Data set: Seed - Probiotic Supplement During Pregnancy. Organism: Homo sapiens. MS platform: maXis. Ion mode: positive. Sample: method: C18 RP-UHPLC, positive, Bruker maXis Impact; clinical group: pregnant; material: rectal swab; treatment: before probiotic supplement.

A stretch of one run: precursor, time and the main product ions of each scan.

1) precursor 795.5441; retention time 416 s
795.5448 <1000>

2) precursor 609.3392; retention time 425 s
607.3240 <258>  609.3394 <1000>

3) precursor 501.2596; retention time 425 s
215.0449 <215>  216.0461 <35>  327.1429 <38>  343.1258 <73>  345.1431 <53>  346.1470 <25>  371.1218 <135>  372.1248 <26>  389.1294 <23>  399.1973 <102>  400.1966 <22>  401.2079 <89>  427.1852 <116>  428.1873 <33>  445.1523 <22>  445.1989 <307>  446.2018 <35>  498.3375 <22>  499.3590 <101>  501.2575 <1000>

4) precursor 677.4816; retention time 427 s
325.1953 <29>  326.2006 <11>  337.1046 <19>  365.1405 <19>  620.4483 <14>  675.4156 <14>  675.4684 <17>  677.4799 <1000>

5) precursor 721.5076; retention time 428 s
325.1967 <13>  343.2220 <11>  445.2343 <28>  719.4166 <14>  719.4994 <9>  719.9109 <10>  721.5080 <1000>

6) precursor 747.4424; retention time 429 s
315.0967 <49>  371.1593 <32>  389.1683 <103>  390.1741 <47>  445.2332 <1000>  446.2338 <297>  447.2389 <76>  677.4847 <44>

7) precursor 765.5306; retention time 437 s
337.1085 <60>  367.1989 <50>  451.2688 <192>  452.2668 <71>  762.5093 <44>  765.5363 <1000>

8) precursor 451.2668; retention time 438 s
370.8225 <53>  395.2126 <125>  451.2673 <1000>

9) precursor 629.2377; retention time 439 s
261.1077 <213>  262.1130 <56>  409.1241 <126>  428.3570 <59>  507.2062 <64>  508.2029 <54>  629.2357 <1000>

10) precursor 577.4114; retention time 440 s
81.0722 <18>  109.0981 <20>  397.3470 <1000>  398.3508 <446>  399.3603 <33>  415.3560 <69>  575.4138 <722>  577.4195 <39>

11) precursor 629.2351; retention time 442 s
261.1097 <227>  262.1156 <46>  337.1038 <27>  385.1661 <31>  409.1241 <324>  410.1243 <34>  507.2007 <125>  508.2075 <45>  629.2347 <1000>

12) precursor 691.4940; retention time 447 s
631.4224 <46>  688.4614 <52>  689.4728 <38>  691.4982 <1000>

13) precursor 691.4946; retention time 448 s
337.1030 <37>  631.4214 <34>  633.4390 <36>  689.4695 <41>  691.4948 <1000>

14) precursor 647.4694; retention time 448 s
337.1032 <135>  531.2672 <61>  644.4266 <52>  645.4325 <48>  647.4705 <1000>

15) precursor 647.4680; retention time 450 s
337.1057 <156>  451.2659 <42>  526.2578 <29>  531.2601 <29>  532.2564 <29>  561.2614 <34>  644.0067 <29>  644.4434 <57>  647.4690 <1000>

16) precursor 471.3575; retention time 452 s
124.9376 <440>  383.3343 <543>  425.3393 <629>  453.3396 <1000>  469.3387 <572>

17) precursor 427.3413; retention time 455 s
109.0996 <49>  147.1187 <53>  159.1153 <54>  213.1610 <54>  296.2076 <52>  353.3298 <53>  411.3580 <54>  425.3517 <52>  427.3401 <1000>

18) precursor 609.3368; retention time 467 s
607.3174 <143>  609.3424 <1000>

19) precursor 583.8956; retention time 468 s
337.1034 <92>  583.8940 <1000>

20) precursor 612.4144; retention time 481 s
209.0530 <40>  265.1221 <38>  359.2262 <38>  609.3397 <543>  610.3441 <300>  612.4127 <1000>

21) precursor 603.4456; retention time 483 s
291.1333 <48>  507.3378 <50>  601.3088 <99>  603.4429 <1000>

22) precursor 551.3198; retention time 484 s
331.2167 <12>  393.1915 <19>  421.1852 <20>  449.2546 <138>  450.2541 <34>  451.2708 <34>  452.2659 <22>  477.2472 <144>  478.2525 <42>  493.2398 <20>  495.2591 <55>  496.2628 <32>  519.3248 <15>  549.3055 <30>  551.3198 <1000>

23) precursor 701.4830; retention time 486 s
184.0725 <61>  699.4396 <34>  701.4820 <1000>

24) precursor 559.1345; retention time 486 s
207.0333 <21>  225.0602 <26>  356.0763 <20>  357.0771 <29>  559.1320 <1000>

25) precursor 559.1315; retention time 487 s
559.1308 <1000>  559.4259 <43>

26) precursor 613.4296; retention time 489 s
203.0168 <19>  337.1010 <19>  610.3475 <121>  611.4146 <181>  611.9142 <59>  613.4304 <1000>

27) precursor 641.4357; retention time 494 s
283.2614 <60>  639.4623 <33>  641.4368 <1000>

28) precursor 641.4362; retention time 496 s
640.3163 <31>  640.4196 <49>  641.3335 <31>  641.4341 <1000>  641.9335 <745>

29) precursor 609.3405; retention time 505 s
607.3237 <303>  609.3434 <1000>

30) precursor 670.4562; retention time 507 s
667.4911 <39>  670.4557 <1000>

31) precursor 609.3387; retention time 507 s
607.3314 <344>  607.3995 <39>  609.3416 <1000>

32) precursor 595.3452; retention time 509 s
337.1053 <45>  539.2822 <123>  540.2897 <63>  595.3469 <1000>

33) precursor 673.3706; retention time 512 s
407.2067 <128>  669.9493 <173>  670.4554 <907>  670.9559 <1000>  671.4576 <351>  673.3756 <264>

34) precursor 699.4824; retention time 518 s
699.4753 <1000>  699.9804 <933>

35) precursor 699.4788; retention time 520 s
90.9793 <24>  699.4778 <1000>

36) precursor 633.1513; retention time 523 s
73.0483 <9>  80.9484 <8>  149.0448 <6>  207.0353 <7>  223.0643 <17>  224.0641 <9>  225.0638 <13>  268.9919 <6>  281.0551 <8>  282.0573 <9>  283.0491 <9>  285.0082 <7>  287.0108 <15>  299.0633 <11>  300.0562 <7>  301.0610 <10>  355.0710 <19>  356.0717 <12>  357.0686 <35>  358.0716 <12>  372.1035 <7>  373.0945 <10>  630.4383 <8>  633.1512 <1000>

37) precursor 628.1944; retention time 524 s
73.0462 <124>  149.0445 <176>  149.0666 <99>  207.0322 <124>  223.0653 <680>  224.0647 <200>  225.0421 <103>  267.0027 <385>  268.0029 <139>  281.0522 <390>  282.0526 <239>  285.0107 <439>  286.0119 <121>  287.0117 <112>  297.0829 <117>  299.0652 <294>  301.0597 <121>  341.0214 <223>  342.0203 <138>  355.0706 <1000>  356.0700 <261>  357.0715 <301>  359.0295 <138>  371.0997 <203>  429.0839 <165>  625.0536 <133>

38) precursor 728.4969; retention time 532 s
184.0745 <51>  337.1024 <35>  724.9683 <47>  725.4939 <397>  725.8313 <579>  726.1671 <515>  726.2403 <38>  726.5006 <218>  726.8303 <122>  728.4963 <1000>

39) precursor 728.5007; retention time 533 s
184.0722 <32>  724.9809 <17>  725.4970 <230>  725.8297 <241>  726.1612 <248>  726.4999 <83>  726.8428 <32>  728.4968 <1000>

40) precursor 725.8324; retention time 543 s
284.8146 <35>  337.1017 <35>  667.3263 <53>  668.3303 <37>  723.3883 <352>  723.5671 <35>  725.8304 <1000>
